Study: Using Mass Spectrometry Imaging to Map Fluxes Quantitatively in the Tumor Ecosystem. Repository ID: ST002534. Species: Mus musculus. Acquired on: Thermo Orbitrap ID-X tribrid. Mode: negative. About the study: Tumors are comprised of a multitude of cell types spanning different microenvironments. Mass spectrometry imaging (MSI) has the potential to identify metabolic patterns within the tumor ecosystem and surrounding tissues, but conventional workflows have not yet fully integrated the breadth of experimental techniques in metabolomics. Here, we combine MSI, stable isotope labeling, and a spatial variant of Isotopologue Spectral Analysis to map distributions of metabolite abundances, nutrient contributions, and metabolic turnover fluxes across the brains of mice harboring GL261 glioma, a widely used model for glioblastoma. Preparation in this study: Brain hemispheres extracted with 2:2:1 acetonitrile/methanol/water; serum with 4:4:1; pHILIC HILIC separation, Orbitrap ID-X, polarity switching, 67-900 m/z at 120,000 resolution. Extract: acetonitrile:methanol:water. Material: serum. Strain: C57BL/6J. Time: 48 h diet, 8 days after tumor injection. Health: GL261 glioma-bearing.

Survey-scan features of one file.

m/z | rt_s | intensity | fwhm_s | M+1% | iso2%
91.022 | 733 | 2.5e5 | 9 | - | -
89.025 | 736 | 4.4e5 | 9 | - | -
96.960 | 736 | 2.0e5 | 13 | - | -
234.924 | 740 | 1.8e5 | 11 | - | -
89.025 | 745 | 4.6e5 | 16 | - | -
78.959 | 747 | 7.0e5 | 20 | - | -
96.961 | 749 | 1.6e5 | 11 | - | -
89.025 | 756 | 4.3e5 | 9 | - | -
78.959 | 769 | 6.9e5 | 22 | - | -
112.986 | 771 | 2.2e5 | 9 | - | -
162.983 | 780 | 1.6e5 | 315 | - | -
78.959 | 782 | 6.5e5 | 11 | - | -
94.981 | 782 | 2.8e5 | 62 | - | -
91.022 | 782 | 2.7e5 | 56 | 1 | -
112.986 | 782 | 2.5e5 | 18 | 1 | -
89.025 | 785 | 4.4e5 | 11 | - | -
89.025 | 789 | 4.3e5 | 9 | - | -
89.025 | 794 | 4.3e5 | 22 | - | -
112.986 | 794 | 2.4e5 | 31 | - | -
156.947 | 798 | 1.8e6 | 31 | 0 | -
196.939 | 818 | 6.3e5 | 13 | 0 | -
100.986 | 818 | 5.5e5 | 9 | - | -
144.976 | 818 | 4.3e5 | 9 | - | -
94.981 | 818 | 2.6e5 | 13 | - | -
91.022 | 818 | 2.4e5 | 17 | - | -
188.940 | 821 | 1.1e6 | 7 | - | -
347.887 | 821 | 2.3e5 | 7 | - | -
100.986 | 823 | 9.1e5 | 13 | - | -
122.968 | 823 | 8.3e5 | 9 | - | -
258.914 | 823 | 2.9e5 | 15 | - | -
78.959 | 823 | 2.3e5 | 11 | - | -
122.968 | 829 | 1.4e6 | 10 | 0 | -
228.933 | 831 | 6.1e6 | 19 | 0 | -
400.869 | 831 | 5.7e6 | 16 | 2 | 1
334.897 | 831 | 5.2e6 | 16 | 1 | 1
162.961 | 831 | 4.2e6 | 19 | 0 | -
268.925 | 831 | 3.9e6 | 16 | 1 | 1
294.905 | 831 | 3.9e6 | 16 | 1 | -
188.940 | 831 | 3.6e6 | 19 | 0 | 1
347.887 | 831 | 2.5e6 | 16 | 2 | -
166.958 | 831 | 2.3e6 | 23 | 0 | -
144.976 | 831 | 2.1e6 | 16 | 1 | -
367.883 | 831 | 1.9e6 | 16 | 2 | -
100.986 | 831 | 1.6e6 | 16 | 0 | -
440.862 | 831 | 1.5e6 | 16 | 2 | 1
506.834 | 831 | 1.2e6 | 16 | 3 | 2
612.798 | 831 | 8.3e5 | 16 | 4 | 2
272.923 | 831 | 7.2e5 | 16 | 1 | 1
184.969 | 831 | 6.1e5 | 19 | 1 | -
202.953 | 831 | 5.0e5 | 16 | - | -
824.727 | 831 | 4.8e5 | 14 | 7 | 4
484.852 | 831 | 3.7e5 | 16 | 3 | 3
546.826 | 831 | 3.4e5 | 16 | 4 | 2
314.901 | 831 | 2.1e5 | 12 | 3 | -
204.971 | 831 | 1.8e5 | 19 | 3 | -
122.968 | 833 | 1.3e6 | 13 | 0 | -
164.979 | 837 | 3.1e5 | 17 | - | -
100.986 | 839 | 1.2e6 | 9 | - | -
144.976 | 839 | 1.0e6 | 9 | - | -
78.959 | 843 | 3.9e5 | 13 | - | -
244.907 | 846 | 1.8e5 | 13 | - | -
204.914 | 846 | 1.7e5 | 11 | - | -
91.022 | 848 | 2.5e5 | 11 | - | -
182.932 | 848 | 1.6e5 | 11 | - | -
116.960 | 850 | 4.2e5 | 9 | - | -
89.025 | 850 | 3.7e5 | 9 | - | -
160.950 | 852 | 3.2e5 | 14 | - | -
78.959 | 855 | 4.6e5 | 9 | - | -
116.960 | 855 | 3.6e5 | 14 | - | -
212.913 | 855 | 3.0e5 | 18 | - | -
174.957 | 857 | 1.6e6 | 11 | - | -
89.025 | 857 | 4.0e5 | 11 | - | -
94.981 | 857 | 2.9e5 | 36 | - | -
91.022 | 857 | 2.7e5 | 16 | - | -
78.959 | 859 | 5.1e5 | 16 | - | -
156.947 | 862 | 1.3e6 | 11 | - | -
78.959 | 862 | 5.4e5 | 11 | - | -
89.025 | 864 | 4.2e5 | 18 | - | -
78.959 | 866 | 5.9e5 | 14 | - | -
112.986 | 866 | 2.0e5 | 38 | - | -
156.947 | 877 | 1.5e6 | 13 | - | -
78.959 | 877 | 5.8e5 | 9 | - | -
89.025 | 877 | 4.3e5 | 9 | - | -
91.022 | 877 | 2.8e5 | 27 | - | -
94.981 | 877 | 2.5e5 | 9 | - | -
112.986 | 877 | 2.0e5 | 13 | - | -
216.926 | 880 | 2.0e5 | 93 | - | -
156.947 | 882 | 1.6e6 | 43 | - | -
78.959 | 882 | 5.9e5 | 18 | - | -
112.986 | 882 | 2.0e5 | 16 | - | -
89.025 | 884 | 4.2e5 | 11 | - | -
78.959 | 891 | 5.7e5 | 9 | - | -
91.022 | 891 | 2.9e5 | 11 | - | -
156.947 | 895 | 1.5e6 | 14 | - | -
78.959 | 895 | 5.7e5 | 9 | - | -
78.959 | 900 | 5.8e5 | 9 | - | -
78.959 | 904 | 5.7e5 | 9 | - | -
89.025 | 904 | 4.3e5 | 23 | - | -
89.025 | 909 | 4.0e5 | 11 | - | -
112.986 | 911 | 2.0e5 | 16 | - | -
78.959 | 914 | 5.7e5 | 9 | - | -
91.022 | 914 | 2.9e5 | 23 | - | -
112.986 | 916 | 2.1e5 | 11 | - | -
91.022 | 918 | 2.7e5 | 7 | - | -
78.959 | 920 | 5.7e5 | 21 | - | -
89.025 | 920 | 4.2e5 | 9 | - | -
112.986 | 923 | 2.0e5 | 9 | - | -
78.959 | 927 | 5.7e5 | 29 | - | -
91.022 | 927 | 2.9e5 | 11 | - | -
174.957 | 936 | 2.2e6 | 100 | - | -
156.947 | 936 | 1.6e6 | 9 | - | -
78.959 | 936 | 5.7e5 | 9 | - | -
89.025 | 936 | 4.3e5 | 9 | - | -
350.922 | 936 | 4.2e5 | 88 | - | -
91.022 | 936 | 2.8e5 | 14 | - | -
156.947 | 941 | 1.6e6 | 52 | - | -
91.022 | 941 | 2.9e5 | 18 | - | -
112.986 | 941 | 2.1e5 | 20 | - | -
89.025 | 943 | 4.3e5 | 16 | - | -
94.981 | 943 | 2.6e5 | 29 | - | -
89.025 | 952 | 4.2e5 | 14 | - | -
94.981 | 952 | 2.8e5 | 7 | - | -
94.981 | 954 | 3.1e5 | 9 | - | -
78.959 | 957 | 3.8e5 | 9 | - | -
